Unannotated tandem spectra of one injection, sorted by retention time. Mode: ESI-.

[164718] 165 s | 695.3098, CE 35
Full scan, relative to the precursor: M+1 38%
  59.0144 <93>
  59.0783 <4>
  61.9904 <7>
  87.0441 <3>
  141.0156 <7>
  158.9652 <3>
  202.9788 <5>
  217.0021 <11>
  217.1209 <10>
  219.1759 <3>
  279.2272 <3>
  309.2326 <3>
  353.1947 <3>
  373.2010 <3>
  374.9930 <4>
  653.3101 <5>
  654.3519 <4>
  695.3105 <100>

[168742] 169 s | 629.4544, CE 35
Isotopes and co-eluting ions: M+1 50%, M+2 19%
  59.0159 <8>
  67.0551 <3>
  107.0876 <2>
  141.0174 <9>
  141.0522 <3>
  175.1499 <2>
  229.1922 <5>
  259.2426 <3>
  279.2327 <100>
  280.2364 <18>
  283.2442 <18>
  284.2443 <6>
  303.2339 <25>
  304.2374 <9>
  327.2311 <30>
  328.2364 <11>
  385.2317 <3>
  629.4481 <6>

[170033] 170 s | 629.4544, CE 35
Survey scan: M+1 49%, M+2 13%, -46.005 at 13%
  59.0147 <15>
  141.0161 <23>
  229.1980 <5>
  259.2405 <7>
  260.2450 <4>
  279.2337 <100>
  280.2379 <28>
  283.2449 <16>
  284.2453 <4>
  303.2334 <95>
  303.3699 <5>
  304.2365 <28>
  305.2339 <8>
  309.2187 <4>
  327.2299 <38>
  328.2342 <7>
  385.2332 <11>
  629.4502 <5>

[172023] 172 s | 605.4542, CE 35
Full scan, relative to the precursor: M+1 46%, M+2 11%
  59.0146 <15>
  61.9901 <3>
  96.9580 <3>
  141.0167 <44>
  141.0973 <3>
  141.1150 <3>
  217.0068 <6>
  259.2443 <7>
  279.2338 <100>
  279.3292 <7>
  280.2397 <15>
  303.2325 <40>
  304.2379 <9>
  305.2315 <3>
  307.2496 <3>
  361.2393 <21>
  441.2209 <3>
  605.4577 <3>

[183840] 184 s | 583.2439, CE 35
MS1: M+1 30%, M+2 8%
  59.0141 <26>
  61.9862 <2>
  68.9942 <2>
  141.0173 <61>
  142.0209 <5>
  143.9954 <4>
  231.0961 <4>
  255.2345 <100>
  255.7929 <2>
  256.2361 <29>
  257.2402 <2>
  281.2433 <3>
  284.2680 <3>
  305.2469 <12>
  306.2473 <4>
  337.2350 <41>
  338.2426 <9>
  417.2035 <2>

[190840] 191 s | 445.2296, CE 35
  59.0145 <58>
  59.0780 <2>
  61.9904 <3>
  78.9599 <1>
  141.0165 <7>
  148.9996 <2>
  201.0235 <1>
  205.1654 <1>
  216.9999 <1>
  281.2483 <100>
  282.2531 <24>
  283.2613 <3>
  355.1670 <4>
  355.2248 <1>
  356.1751 <2>
  363.2527 <1>

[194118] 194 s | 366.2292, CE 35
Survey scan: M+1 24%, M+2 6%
  59.0130 <7>
  61.0108 <2>
  61.9889 <100>
  62.0674 <2>
  74.0198 <2>
  83.0497 <3>
  89.0240 <2>
  108.0105 <2>
  130.0914 <2>
  141.0177 <4>
  158.9714 <2>
  216.9986 <2>
  281.2466 <41>
  282.2481 <7>
  283.2494 <2>
  284.2506 <6>
  284.2971 <2>
  363.2511 <4>

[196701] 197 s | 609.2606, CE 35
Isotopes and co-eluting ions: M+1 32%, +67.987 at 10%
  59.0146 <34>
  59.0511 <3>
  59.0782 <2>
  112.9878 <3>
  141.0164 <65>
  141.1003 <4>
  141.1415 <2>
  142.0199 <4>
  158.9735 <4>
  219.1734 <10>
  281.2480 <100>
  282.2508 <22>
  283.2582 <2>
  305.2533 <8>
  311.2965 <5>
  363.2501 <56>
  363.4009 <3>
  364.2517 <12>

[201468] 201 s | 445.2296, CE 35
  59.0147 <100>
  59.0719 <5>
  60.0145 <4>
  61.9899 <14>
  112.9853 <6>
  116.9722 <4>
  118.9698 <4>
  119.0359 <4>
  141.0160 <19>
  148.9998 <12>
  201.0208 <10>
  217.0027 <4>
  281.2480 <83>
  282.2547 <18>
  283.2629 <9>
  355.1663 <26>
  356.1767 <8>
  385.1814 <6>

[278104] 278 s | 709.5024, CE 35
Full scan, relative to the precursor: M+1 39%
  59.0148 <6>
  61.9881 <2>
  112.9839 <3>
  119.0326 <2>
  141.0125 <7>
  216.9965 <3>
  239.2333 <2>
  627.4968 <100>
  627.7986 <2>
  627.8622 <2>
  628.0255 <2>
  628.0931 <2>
  628.4988 <54>
  628.6930 <3>
  628.7744 <2>
  629.5029 <18>
  630.5057 <3>
  709.4988 <35>

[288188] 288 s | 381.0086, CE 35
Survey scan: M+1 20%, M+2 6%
  59.0143 <100>
  59.0679 <5>
  61.9867 <3>
  71.0142 <5>
  89.0237 <4>
  96.9604 <21>
  97.0042 <3>
  112.9864 <4>
  113.0232 <3>
  119.0351 <3>
  141.0140 <3>
  156.9821 <18>
  158.9860 <3>
  167.0537 <3>
  173.0133 <27>
  175.0153 <3>
  217.0027 <28>
  217.0710 <3>

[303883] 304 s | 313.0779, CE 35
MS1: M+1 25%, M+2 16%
  59.0154 <8>
  59.9659 <5>
  74.9909 <100>
  75.0820 <2>
  75.1001 <2>
  75.9916 <9>
  76.9911 <3>
  91.0219 <92>
  91.1000 <5>
  91.1226 <3>
  92.0250 <9>
  93.0201 <6>
  119.0330 <2>
  141.0147 <8>
  149.0069 <2>
  155.9910 <2>
  194.9835 <2>
  217.0114 <2>

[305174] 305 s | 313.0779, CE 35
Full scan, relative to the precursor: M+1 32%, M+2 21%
  59.0150 <13>
  59.0435 <2>
  59.9685 <7>
  68.9945 <2>
  74.9917 <100>
  75.0601 <4>
  75.0858 <2>
  75.9908 <5>
  76.0184 <2>
  76.9903 <4>
  89.0226 <2>
  91.0228 <79>
  91.0931 <3>
  92.0223 <8>
  93.0279 <3>
  141.0157 <11>
  141.0477 <3>
  149.0064 <2>

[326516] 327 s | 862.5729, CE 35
  59.0142 <10>
  119.0357 <3>
  141.0152 <3>
  255.2341 <19>
  259.2430 <3>
  281.2493 <31>
  283.2448 <13>
  303.2321 <100>
  303.3741 <4>
  327.2334 <46>
  328.2364 <9>
  329.2458 <6>
  480.3061 <8>
  506.3255 <11>
  790.5382 <29>
  791.5429 <14>
  792.5533 <75>
  792.7693 <4>

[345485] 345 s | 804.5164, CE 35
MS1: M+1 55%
  140.0143 <2>
  141.0156 <6>
  259.2479 <6>
  260.2424 <2>
  281.2463 <2>
  303.2320 <100>
  303.3737 <4>
  304.2347 <27>
  305.2396 <4>
  418.2672 <4>
  436.2842 <13>
  437.2843 <3>
  722.5123 <23>
  722.6493 <2>
  723.5152 <14>
  723.6357 <2>
  724.5148 <5>
  725.5316 <3>

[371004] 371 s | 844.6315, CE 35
  59.0145 <8>
  168.0434 <3>
  255.2337 <2>
  279.2329 <9>
  280.2358 <2>
  281.2483 <100>
  282.2518 <14>
  283.2635 <35>
  284.2674 <5>
  309.2805 <4>
  490.3230 <1>
  508.3392 <7>
  509.3437 <2>
  770.6166 <9>
  771.6074 <3>
  772.5851 <64>
  773.5894 <27>
  774.5952 <3>

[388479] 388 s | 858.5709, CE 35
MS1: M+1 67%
  59.0162 <8>
  141.0179 <9>
  281.2498 <12>
  283.2453 <32>
  284.2462 <12>
  297.2781 <8>
  327.2317 <100>
  328.2353 <39>
  329.2400 <9>
  448.3221 <8>
  466.3265 <21>
  467.3349 <7>
  776.5563 <94>
  777.5610 <56>
  778.5667 <11>
  784.6443 <33>
  785.6469 <10>
  786.6092 <12>

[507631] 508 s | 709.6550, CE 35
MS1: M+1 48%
  59.0137 <48>
  61.9889 <63>
  141.0165 <8>
  217.0012 <24>
  238.2247 <6>
  263.2382 <8>
  264.2408 <8>
  299.0047 <8>
  349.3493 <7>
  366.3747 <8>
  367.3728 <11>
  392.3882 <18>
  393.3923 <29>
  617.6077 <8>
  619.6185 <12>
  649.6310 <100>
  650.6371 <29>
  651.6370 <6>

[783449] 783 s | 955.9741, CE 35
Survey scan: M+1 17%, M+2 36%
  141.0159 <5>
  141.0536 <1>
  216.9993 <1>
  299.0047 <3>
  381.0046 <2>
  463.0132 <2>
  464.0161 <2>
  785.9720 <2>
  805.9831 <100>
  806.2712 <3>
  806.4481 <1>
  806.5249 <1>
  806.6392 <1>
  806.7238 <1>
  806.8391 <1>
  806.9853 <17>
  807.2048 <2>
  808.0125 <2>

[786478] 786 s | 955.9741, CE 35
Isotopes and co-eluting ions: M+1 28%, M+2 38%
  59.0127 <1>
  141.0174 <7>
  217.0035 <2>
  299.0038 <3>
  305.0228 <2>
  381.0095 <3>
  382.0118 <2>
  384.9941 <1>
  387.0177 <3>
  463.0055 <2>
  464.0144 <1>
  543.9622 <1>
  785.9801 <3>
  805.9854 <100>
  806.2779 <3>
  806.4764 <1>
  806.9839 <18>
  807.9793 <3>

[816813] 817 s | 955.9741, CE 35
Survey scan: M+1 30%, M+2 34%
  141.0188 <10>
  216.9994 <2>
  280.9754 <1>
  298.9983 <2>
  305.0254 <1>
  381.0073 <3>
  463.0080 <1>
  464.0098 <2>
  543.9656 <1>
  785.9697 <3>
  805.9838 <100>
  806.2766 <3>
  806.3502 <2>
  806.5295 <2>
  806.6002 <1>
  806.9846 <20>
  807.2048 <2>
  807.9937 <4>

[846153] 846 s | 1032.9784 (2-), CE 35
  68.9962 <14>
  112.9856 <100>
  113.9888 <2>

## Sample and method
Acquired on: Agilent 6530 QTOF
Study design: Male mice were fed a low-fat diet, a high-fat diet, or a high-fat diet followed by reversal to low-fat diet. Serum metabolomes and lipidomes were profiled to test whether obesity and weight loss cause reversible metabolic changes.
Run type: pooled QC
Method: lipidomics, negative mode, reversed phase C18, Agilent 6530 QTOF
Sample: material: Blood (serum); chromatography: Reversed phase; Agilent ZORBAX Eclipse Plus C18 (50 x 2.1mm,1.8um); sample source: Serum
Project: A multi-omic census reveals obesity-associated microRNA miR-let-7 as novel instigator of adipose mitochondrial dysfunction and of intergenerational metabolic decline.
Repository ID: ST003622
